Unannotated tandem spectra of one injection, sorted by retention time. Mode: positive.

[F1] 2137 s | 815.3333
short, <10%:
437.1972,438.2074,643.2870,741.4234
medium, 10-50%:
184.0719,195.0012,461.2014,479.2112
tall, >50%:
116.9673,195.0347

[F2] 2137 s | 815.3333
short, <10%:
438.3167,462.2697,479.3917,598.5963,796.5215,797.5364
medium, 10-50%:
461.1837,643.4746,741.4344
tall, >50%:
194.9734

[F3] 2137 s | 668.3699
short, <10%:
279.1126,280.1161,336.1786,454.1234,455.1267,567.2504
medium, 10-50%:
510.1855,511.1878,622.3098
tall, >50%:
623.3134

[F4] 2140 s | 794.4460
short, <10%:
455.2009,456.2087,459.2265
medium, 10-50%:
174.0730,460.2953,622.5190,735.3972,776.5178
tall, >50%:
457.2026,458.2139

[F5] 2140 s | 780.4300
short, <10%:
160.1313,361.3747,595.5406,621.5693,638.7614,761.5416,763.2667
medium, 10-50%:
184.1156,639.5900
tall, >50%:
762.5103

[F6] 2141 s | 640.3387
short, <10%:
331.0853,359.1501,552.4939,564.3226,582.5468,583.3257,624.1710
medium, 10-50%:
584.3347,622.5988
tall, >50%:
623.3494

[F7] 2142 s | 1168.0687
short, <10%:
517.0434,617.0402,1150.0731,1151.0309
medium, 10-50%:
576.0790,604.0734,676.0724,704.0661
tall, >50%:
112.0752

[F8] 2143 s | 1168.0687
short, <10%:
605.0836,677.3698,705.1165,1168.0527
medium, 10-50%:
576.1309,676.0368,1150.0613,1151.0648
tall, >50%:
604.1620,704.0687

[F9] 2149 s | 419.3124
medium, 10-50%:
113.1263,141.0338,149.0501,261.0175,279.2118,289.1309,401.3282
tall, >50%:
127.0593,275.0244,293.0918

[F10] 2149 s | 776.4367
short, <10%:
184.9182,439.2325,716.5796
medium, 10-50%:
559.6339,621.2615,635.5297,689.3815,759.6158
tall, >50%:
184.0885,758.6335

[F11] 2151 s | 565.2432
short, <10%:
215.1370,241.1954,243.0615,279.0205,371.1000,453.1003,510.0336
medium, 10-50%:
271.1453,335.0878
tall, >50%:
509.1520

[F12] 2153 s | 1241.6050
medium, 10-50%:
471.9818,689.3129,1125.7024,1143.2610,1176.4756,1181.4915,1197.7815,1205.4292,1224.7507
tall, >50%:
621.3431

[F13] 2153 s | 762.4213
short, <10%:
184.0569,198.9813,313.2738,424.3842,545.4683,719.6482,745.5919
medium, 10-50%:
703.2764,744.5234
tall, >50%:
621.3998

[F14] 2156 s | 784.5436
short, <10%:
311.2575,329.2129,365.1707,625.6299,644.3156
medium, 10-50%:
364.2582,403.2733,766.5469
tall, >50%:
421.2829,643.5452

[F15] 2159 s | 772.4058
short, <10%:
388.2024,755.4166
medium, 10-50%:
337.2554,338.2690,600.5057,631.5286,712.6959,713.5729
tall, >50%:
183.9289,754.4563

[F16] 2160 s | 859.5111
short, <10%:
785.4177
medium, 10-50%:
504.1474,643.3973,673.5354,801.4766,841.5573
tall, >50%:
239.1137,505.1725,672.5996,674.5579

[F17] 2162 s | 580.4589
short, <10%:
124.9993,258.1087,262.2519,397.3655
medium, 10-50%:
104.1066,562.4199
tall, >50%:
184.0723

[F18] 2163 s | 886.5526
medium, 10-50%:
676.0215,742.4857,828.5210,829.4935,842.3971,853.6299,869.3510
tall, >50%:
626.4509,827.5532,868.6261

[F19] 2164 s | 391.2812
short, <10%:
233.0037,279.9397,331.3482,373.2353,374.3099
medium, 10-50%:
113.0527,166.9373,260.9802
tall, >50%:
148.9393,279.0774

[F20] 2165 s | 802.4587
short, <10%:
294.1325,742.6224,743.4792,758.4396
medium, 10-50%:
617.5131,661.4926,759.5129
tall, >50%:
182.0639,183.9857,784.5549

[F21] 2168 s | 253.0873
short, <10%:
138.9433,193.1221,194.2451
medium, 10-50%:
138.0782,178.1948,195.1526,211.0804,236.1406
tall, >50%:
196.1210,235.1782

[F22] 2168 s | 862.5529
short, <10%:
104.1084,110.1360,185.0738,271.9686,348.7655,650.7605,799.3008
medium, 10-50%:
803.4756
tall, >50%:
184.0722,679.4833

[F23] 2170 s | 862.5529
medium, 10-50%:
461.2537,485.2120,509.2298,677.5311,788.4514,818.1433,845.6273
tall, >50%:
803.4512,826.6093,844.6497

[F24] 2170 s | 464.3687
short, <10%:
100.1120,149.0220,171.1370,221.0915,221.2567,228.7596,273.2701,444.0652
tall, >50%:
124.9992,184.0722

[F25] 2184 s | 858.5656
short, <10%:
504.2261,597.5515,598.5277,674.2778,760.6208,799.6604,840.6237
medium, 10-50%:
671.4908,672.5089
tall, >50%:
673.5035

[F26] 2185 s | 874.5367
medium, 10-50%:
538.3837,689.5601,787.4509,789.4104,857.7081,866.0502
tall, >50%:
814.4584,815.5441,816.5198,856.5697

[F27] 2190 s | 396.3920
medium, 10-50%:
175.0845,298.2585,312.3414,314.1542,338.1593,339.1212,350.3015,351.3703
tall, >50%:
378.3063,379.2984

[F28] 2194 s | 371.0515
short, <10%:
128.9387,147.0230,329.7686
medium, 10-50%:
194.9641,259.1921,294.9120,310.9434,352.9780,355.1487
tall, >50%:
328.9515

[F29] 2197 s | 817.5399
short, <10%:
184.0721,359.2561,381.2377,481.2303
medium, 10-50%:
120.9654,163.1107,339.2871,459.2455,479.2138
tall, >50%:
219.1728

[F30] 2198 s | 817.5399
medium, 10-50%:
219.1132,459.3120,481.2086,505.2786,631.6833,688.2433,799.6117
tall, >50%:
479.3092,576.2560,632.3177

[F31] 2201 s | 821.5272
medium, 10-50%:
386.1605,604.3125,649.5623,723.6055,762.5033,763.5345,804.6348
tall, >50%:
337.2590,387.2773,803.5662

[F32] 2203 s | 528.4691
medium, 10-50%:
369.1089,387.2481,441.2712,465.5337,469.4934,471.3155,483.3993
tall, >50%:
470.3294,510.5139,511.3779

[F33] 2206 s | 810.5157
short, <10%:
329.2880,387.3169,403.3309,621.5487,670.5402
medium, 10-50%:
390.3378,421.2510,625.5498,792.5741
tall, >50%:
669.5111

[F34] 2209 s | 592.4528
short, <10%:
356.3259,445.3178,516.1550,532.3412
medium, 10-50%:
395.4024,505.6113,533.3989,575.3914,583.8671
tall, >50%:
574.4589

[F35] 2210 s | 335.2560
medium, 10-50%:
95.0372,109.1452,133.1043,135.1411,147.0340,173.0721,275.0261
tall, >50%:
243.1202,261.1403,317.2382

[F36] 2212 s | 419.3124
short, <10%:
71.1006,148.9953,279.1938
medium, 10-50%:
85.1071,141.0520,261.0596,289.0360,293.1302
tall, >50%:
127.1190,275.0750

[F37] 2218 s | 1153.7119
medium, 10-50%:
520.5900,683.6655,712.7535,751.1311,760.5128,802.6409,823.4114,1135.7428
tall, >50%:
845.6305,846.5646

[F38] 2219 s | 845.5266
medium, 10-50%:
120.9656,265.2703,363.2865,385.2704,673.5167
tall, >50%:
184.0718,264.2671,298.9740,662.4788,845.5259

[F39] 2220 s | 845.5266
medium, 10-50%:
363.3417,483.3896,503.4086,673.4755,747.7234,763.5261,785.4370
tall, >50%:
385.2072,786.4839,827.5475

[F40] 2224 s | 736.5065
medium, 10-50%:
198.9497,313.3127,449.9417,565.5044,613.1606,693.5400,719.6150
tall, >50%:
183.9952,595.4905,718.4875

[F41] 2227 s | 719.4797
medium, 10-50%:
383.1837,551.4304,565.4049,621.2678,645.5974,675.6447,678.6271,702.6145
tall, >50%:
659.5977,701.4913

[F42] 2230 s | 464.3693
medium, 10-50%:
106.8854,117.1110,146.1265,149.0241,190.1890,288.9328,420.9120,460.0416
tall, >50%:
124.9993,184.0718

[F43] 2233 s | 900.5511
short, <10%:
637.6138,645.2946,815.4059,837.7426,840.5375,882.8295
medium, 10-50%:
286.9984,572.3176,814.4313
tall, >50%:
813.4435

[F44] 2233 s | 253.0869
short, <10%:
217.1555,221.2400
medium, 10-50%:
138.0408,178.0963,193.1444,195.0122,210.9781,236.1526
tall, >50%:
196.1029,235.1204

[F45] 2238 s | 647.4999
short, <10%:
200.9753
medium, 10-50%:
199.1218,263.2080,269.2196,319.3318,337.2704,367.2328,629.4841
tall, >50%:
184.0022,361.2445

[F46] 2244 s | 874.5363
short, <10%:
690.7104,728.5947,776.4965
medium, 10-50%:
689.5469,784.4928,786.4893,787.4481,815.5819
tall, >50%:
789.5375,856.5132

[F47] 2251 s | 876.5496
short, <10%:
124.9366,142.9474,509.2008,548.2217,572.2172,687.4956
medium, 10-50%:
184.0723,461.2021,485.2011
tall, >50%:
789.4388

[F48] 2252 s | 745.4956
short, <10%:
123.8880,124.9987,302.3496,314.2787,330.3298,361.1899,435.2402
medium, 10-50%:
185.0758,562.4465
tall, >50%:
184.0722

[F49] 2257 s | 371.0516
short, <10%:
129.0437,147.0716,241.1603,311.0866
medium, 10-50%:
194.9492,259.1308,294.9667,352.9615,355.0483
tall, >50%:
328.9577

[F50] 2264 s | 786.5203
short, <10%:
184.1043,614.4864,644.9047,646.3173,673.4696,727.5001
medium, 10-50%:
329.1343,768.4711,769.4139
tall, >50%:
645.5220

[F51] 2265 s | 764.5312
short, <10%:
183.9753,198.9134,375.2575,435.2102,690.4209,747.5367
medium, 10-50%:
437.1733,623.5348,746.5035
tall, >50%:
547.4485

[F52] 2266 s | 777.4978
short, <10%:
124.9992,129.0536,155.0098,269.2248,293.2245
medium, 10-50%:
185.0756,311.2348,313.2719,385.2711
tall, >50%:
184.0721

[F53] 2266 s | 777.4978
short, <10%:
449.2657,465.1909,636.5089,760.4279
medium, 10-50%:
183.9574,293.1828,311.2350,313.1907
tall, >50%:
385.1963,759.5051

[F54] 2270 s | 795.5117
short, <10%:
129.0544,213.1630,329.2454
medium, 10-50%:
269.2263,293.2242,367.2623
tall, >50%:
184.0720,311.2343,313.2718,385.2710

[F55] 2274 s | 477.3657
medium, 10-50%:
313.0236,359.4243,401.2797,403.1799,416.6596,419.3588,420.3698,460.3954
tall, >50%:
432.3692,459.3888

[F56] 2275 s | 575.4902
medium, 10-50%:
221.2090,239.3035,319.2107,321.2317
tall, >50%:
237.1806,238.2825,263.2057,264.2287,320.2195,557.4410

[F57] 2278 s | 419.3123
short, <10%:
113.0687,141.0996,148.9479,401.3192
medium, 10-50%:
85.1022,261.0733,289.1204,293.1633
tall, >50%:
127.0430,275.0939

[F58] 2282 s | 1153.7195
short, <10%:
265.2479,503.5964,521.5989
medium, 10-50%:
520.5927,682.8877,684.6776,844.6100,845.5720,1135.6808
tall, >50%:
846.6306

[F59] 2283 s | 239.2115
short, <10%:
138.0746,181.1816,197.1004,203.2296
medium, 10-50%:
124.0666,164.1710,182.1361,196.1084,222.1490
tall, >50%:
221.1515

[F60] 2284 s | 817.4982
short, <10%:
313.3104,407.2546,415.1514,434.1956,487.2487,506.2454,800.4254
medium, 10-50%:
799.4772
tall, >50%:
433.2173,505.2253

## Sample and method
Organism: Mus musculus
Preparation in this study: Modified Folch chloroform-methanol-water extraction; lipid layer in methanol; nanoUPLC HSS T3 column, 90 min gradient; Velos Orbitrap, HCD and CID, positive mode.
Strain: C57BL/6J
Material: lung
Method: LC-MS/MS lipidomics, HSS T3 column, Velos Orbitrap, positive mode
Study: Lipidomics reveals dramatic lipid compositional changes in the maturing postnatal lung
